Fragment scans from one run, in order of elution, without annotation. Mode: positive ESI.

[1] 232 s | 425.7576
strong (>30%): 89.0594 133.0856 177.1120 178.1171 235.1058 256.1045

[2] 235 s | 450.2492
strong (>30%): 86.0989 133.0847 166.0910 171.1094 328.9728

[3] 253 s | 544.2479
strong (>30%): 159.0913
medium (5-30%): 84.0791 86.0958 129.1027 132.0809 160.0968 166.0632 170.0607 187.0866 237.1339 284.1008 301.1574 318.1817 367.1367 385.1544 413.1475 471.2789 516.3088
weak (<5%): 84.0451 140.0560 144.0845 209.1404 227.0962 236.0714 240.1332 256.1102 302.1573 350.2255 351.2188 395.1279 452.2639

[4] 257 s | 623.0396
strong (>30%): 477.9899 540.0065 623.0322
medium (5-30%): 331.9557 393.9708 413.9776 415.9733 455.9895 457.9851 475.9937 541.0077 558.0158
weak (<5%): 289.9440 333.9484 395.9646 559.0210

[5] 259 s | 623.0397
strong (>30%): 477.9894 540.0062 623.0314
medium (5-30%): 289.9426 331.9548 351.9603 393.9718 413.9762 415.9730 455.9864 457.9807 475.9919 541.0085 558.0166

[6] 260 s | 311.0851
strong (>30%): 92.0493 108.0446 156.0770
medium (5-30%): 65.0394 109.0482 123.0798 125.0576 141.0555 154.0616 155.0687 156.0126 173.0583 245.1052
weak (<5%): 80.0490 89.0716 93.0529 99.0552 110.0598 111.0234 124.0495 127.0516 140.9855 155.0135 157.0782 218.0265 230.0813 231.0837

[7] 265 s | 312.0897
strong (>30%): 92.0510 108.0449 156.0112 156.0763
medium (5-30%): 99.0605 154.0679 157.0150 157.0778 173.0613 181.0851 218.0239 245.1051
weak (<5%): 179.1031

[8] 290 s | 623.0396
strong (>30%): 477.9897 540.0067 558.0182 623.0318
medium (5-30%): 331.9546 351.9641 393.9709 413.9769 415.9727 455.9895 457.9827 475.9934 541.0132
weak (<5%): 289.9444 333.9517 395.9672 478.9867 559.0215

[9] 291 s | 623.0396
strong (>30%): 540.0062 623.0313
medium (5-30%): 331.9541 351.9602 393.9727 413.9773 415.9741 455.9871 475.9939 477.9907 541.0124 558.0146
weak (<5%): 289.9433 291.9424 353.9604 373.9676 457.9868 478.9881

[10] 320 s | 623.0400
strong (>30%): 477.9907 540.0072
medium (5-30%): 331.9534 393.9711 413.9767 415.9748 455.9890 457.9830 475.9941 541.0094 558.0190
weak (<5%): 125.9899 289.9392 290.9279 291.9373 351.9610 353.9519 395.9609 559.0232

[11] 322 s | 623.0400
strong (>30%): 477.9895 540.0070 558.0165 623.0322
medium (5-30%): 289.9442 291.9382 331.9533 351.9620 373.9629 393.9702 413.9775 415.9706 455.9894 457.9809 475.9946 541.0074
weak (<5%): 269.9367 292.9218 353.9584 395.9677 542.0139

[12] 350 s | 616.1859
strong (>30%): 475.9974 477.9977 540.0072 558.0203 616.1866
medium (5-30%): 195.0992 215.0569 239.0860 251.1285 291.9366 329.9541 351.9525 373.9614 393.9616 415.9628 455.9813 457.9864 546.7299 557.1554

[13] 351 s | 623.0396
strong (>30%): 477.9913 540.0085 623.0332
medium (5-30%): 331.9539 393.9708 413.9805 415.9724 455.9872 457.9849 475.9933 541.0095 558.0173
weak (<5%): 351.9597 352.9451 353.9570 478.9934

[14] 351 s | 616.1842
strong (>30%): 540.0119 616.1754
medium (5-30%): 393.9663 411.0995 413.9856 475.9997 477.9943 557.1819 558.0151

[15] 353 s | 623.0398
strong (>30%): 477.9887 540.0060 558.0162 623.0322
medium (5-30%): 331.9536 353.9570 393.9702 413.9774 415.9720 455.9893 475.9946 541.0103
weak (<5%): 269.9404 351.9615 395.9659 457.9825 478.9869 559.0198

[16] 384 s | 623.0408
strong (>30%): 477.9902 540.0058 558.0162
medium (5-30%): 290.9305 331.9570 351.9650 393.9717 395.9628 413.9774 415.9732 455.9898 457.9854 475.9924 541.0099
weak (<5%): 269.9377 287.9458 289.9432 309.9570 333.9514 353.9509 478.9870

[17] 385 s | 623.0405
strong (>30%): 540.0069 623.0311
medium (5-30%): 331.9568 333.9503 393.9696 413.9762 415.9723 455.9870 457.9829 475.9930 477.9867 541.0059 558.0140

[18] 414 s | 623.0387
strong (>30%): 477.9872 540.0067 558.0168 623.0317
medium (5-30%): 289.9411 331.9541 393.9731 413.9762 415.9747 455.9890 457.9854 475.9921 541.0045
weak (<5%): 290.9283 351.9634 353.9613

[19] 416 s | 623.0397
strong (>30%): 477.9911 540.0054 623.0305
medium (5-30%): 289.9451 331.9542 351.9612 353.9560 393.9709 413.9789 415.9738 455.9864 475.9957 541.0169 558.0154
weak (<5%): 352.9449

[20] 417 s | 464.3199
strong (>30%): 292.3002 293.3048 310.3080
medium (5-30%): 84.0801 95.0859 155.0085 311.3166 390.2771
weak (<5%): 81.0703 123.0786 191.0697 228.9801 446.3103

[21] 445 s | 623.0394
strong (>30%): 477.9898 540.0066 623.0308
medium (5-30%): 125.9926 331.9566 351.9598 393.9699 413.9761 415.9719 455.9877 475.9912 541.0064 558.0153
weak (<5%): 274.9326 289.9479 395.9645 457.9788

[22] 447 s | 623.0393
strong (>30%): 540.0068 558.0170 623.0338
medium (5-30%): 331.9559 351.9573 353.9579 393.9720 413.9763 415.9742 455.9881 475.9940 477.9906 541.0131
weak (<5%): 457.9841 478.9860 559.0157

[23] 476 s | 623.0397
strong (>30%): 477.9909 540.0063 623.0319
medium (5-30%): 331.9584 351.9586 373.9676 393.9669 413.9780 415.9748 455.9876 475.9956 478.9921 541.0070 558.0168
weak (<5%): 248.9814 289.9436 291.9390 311.9502 333.9530 353.9600 395.9685 559.0165

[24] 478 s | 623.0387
strong (>30%): 477.9900 540.0066 623.0318
medium (5-30%): 331.9558 351.9617 393.9698 413.9810 415.9695 455.9897 475.9991 541.0109 558.0172
weak (<5%): 269.9357 289.9397 373.9653 457.9889 559.0154

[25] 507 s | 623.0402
strong (>30%): 540.0056 558.0176 623.0316
medium (5-30%): 331.9549 351.9614 393.9706 413.9773 415.9724 455.9875 475.9966 477.9911 541.0081
weak (<5%): 125.9910 137.0568 289.9400 395.9619 478.9936

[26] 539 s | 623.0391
strong (>30%): 477.9898 540.0066 558.0187 623.0316
medium (5-30%): 289.9450 291.9361 331.9533 393.9719 413.9781 415.9743 455.9908 457.9865 475.9925 541.0135
weak (<5%): 395.9683 519.9920

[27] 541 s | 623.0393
strong (>30%): 477.9893 540.0077 623.0311
medium (5-30%): 289.9440 331.9574 393.9720 413.9727 415.9696 455.9856 475.9953 478.9837 541.0129 558.0156
weak (<5%): 268.9836 351.9635 354.9366 411.9786 457.9809

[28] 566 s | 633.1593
strong (>30%): 633.1527
medium (5-30%): 123.0420 197.0758 209.0740 226.9516 295.1147 327.1304 362.8505 393.2208 631.4351 631.5363

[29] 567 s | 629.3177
strong (>30%): 179.0691 181.0846 184.8898 193.0876 195.1028 209.0821 226.9524 251.0872 269.1358 355.0748 367.1307

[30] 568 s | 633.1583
strong (>30%): 158.9647 226.9519 237.1059 267.1190 278.1105 293.1314 294.8667 317.1713 487.1923 631.4625

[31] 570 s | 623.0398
strong (>30%): 477.9901 540.0059 558.0153 623.0338
medium (5-30%): 123.0419 289.9468 329.9556 331.9548 351.9595 393.9715 413.9760 415.9772 455.9893 475.9979 541.0071
weak (<5%): 125.9909 353.9554 395.9716 457.9828 494.0023

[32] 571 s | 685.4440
strong (>30%): 123.0420 193.0801 216.9244 233.1197 237.1082 252.1300 267.1239 283.0977 341.1566

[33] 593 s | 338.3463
strong (>30%): 69.0706 79.0544 81.0710 83.0858 86.0612 93.0697 95.0859 97.0648 97.1019 100.0764 107.0861 109.1007 111.0808 114.0912 121.1019 135.1174
medium (5-30%): 67.0540 71.0863 72.0813 83.0500 84.0897 85.1011 91.0535 111.1177 123.1184 125.0962 128.1071 139.1113 142.1213 149.1326 163.1492 177.1658 296.3302 303.3050 321.3180 338.3423

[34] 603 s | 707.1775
strong (>30%): 707.1697
medium (5-30%): 200.9501 226.9517 336.9285 607.3930
weak (<5%): 121.0620 158.9692 179.1072 193.0857 195.0981 197.0792 293.1366 311.1419 323.1440 333.1767 361.1979 407.2089 487.4346 678.9575 703.4736

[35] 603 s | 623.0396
strong (>30%): 540.0063 623.0321
medium (5-30%): 137.0589 158.9637 200.9524 216.9201 226.9538 327.1484 331.9492 393.9692 413.9847 415.9726 416.9703 455.9902 475.9955 477.9913 496.0028 541.0090 558.0150 621.3851
weak (<5%): 125.9938 204.9738 209.0803 218.9230 253.1072 295.1497 312.1459

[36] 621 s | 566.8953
strong (>30%): 226.9520
medium (5-30%): 90.9765 123.0426 137.0585 158.9637 164.0828 177.0953 195.1026 197.0787 200.9487 211.0908 233.1166 237.1112 251.1310 253.1098 271.1117 277.1395 295.1179 308.1560 309.1332 325.1623 339.1389 362.9258 367.1731 383.2016 430.9176 437.1797 563.3777 564.3476 565.3791
weak (<5%): 217.1178 293.1337 335.1933 423.2006 564.2385 564.3112

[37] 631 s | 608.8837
strong (>30%): 200.9525
medium (5-30%): 90.9770 123.0425 137.0561 138.0630 179.0697 181.0851 185.9023 195.0632 197.0783 209.0774 223.0936 226.9529 235.1322 251.1308 267.1252 277.1355 279.1248 291.1542 295.1477 309.1297 336.9387 357.1493 391.2141 501.4510 607.3266
weak (<5%): 109.1033 221.1143 297.2520 328.1428

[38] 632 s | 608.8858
strong (>30%): 200.9520
medium (5-30%): 64.9780 90.9777 107.9707 123.0439 124.0453 132.9870 137.0563 139.0705 158.9643 164.0766 165.0486 166.0600 179.0684 181.0846 193.0458 193.0823 197.0803 209.0834 216.9221 226.9527 235.1335 237.1092 251.1258 253.1044 283.1125 309.1327 317.1781 323.1543 336.9344 345.1663 349.1729 407.2084 531.4077 605.4205
weak (<5%): 212.1007

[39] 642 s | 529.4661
strong (>30%): 529.4591
medium (5-30%): 90.9763 123.0417 158.9624 162.9993 200.9512 226.9502 259.1284 267.1229 367.2074 381.2130 527.4446
weak (<5%): 181.0830 209.0761 251.0893 283.2682

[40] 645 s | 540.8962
strong (>30%): 200.9524
medium (5-30%): 83.0593 123.0461 139.0751 165.0554 181.0841 195.0995 197.0802 211.0909 221.1143 223.0970 235.1302 237.1094 253.1070 279.1240 295.1558 296.1597 336.9251 351.1844 404.9188 409.2216 538.2604 538.3079 539.2855
weak (<5%): 64.9786 137.0628 206.8930 219.1037 221.0795 226.9525 253.1416 282.2782 293.1381 325.1505 409.1744 497.2050

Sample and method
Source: Homo sapiens
MS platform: maXis
Study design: Stool and serum metabolomes of patients with inflammatory bowel disease (Crohn's disease, ulcerative colitis) and healthy controls were profiled by untargeted LC-MS/MS. The design compares disease groups and sample types to find molecular signatures of Crohn's disease location and severity.
Clinical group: inflammatory bowel disease
Material: feces
Study: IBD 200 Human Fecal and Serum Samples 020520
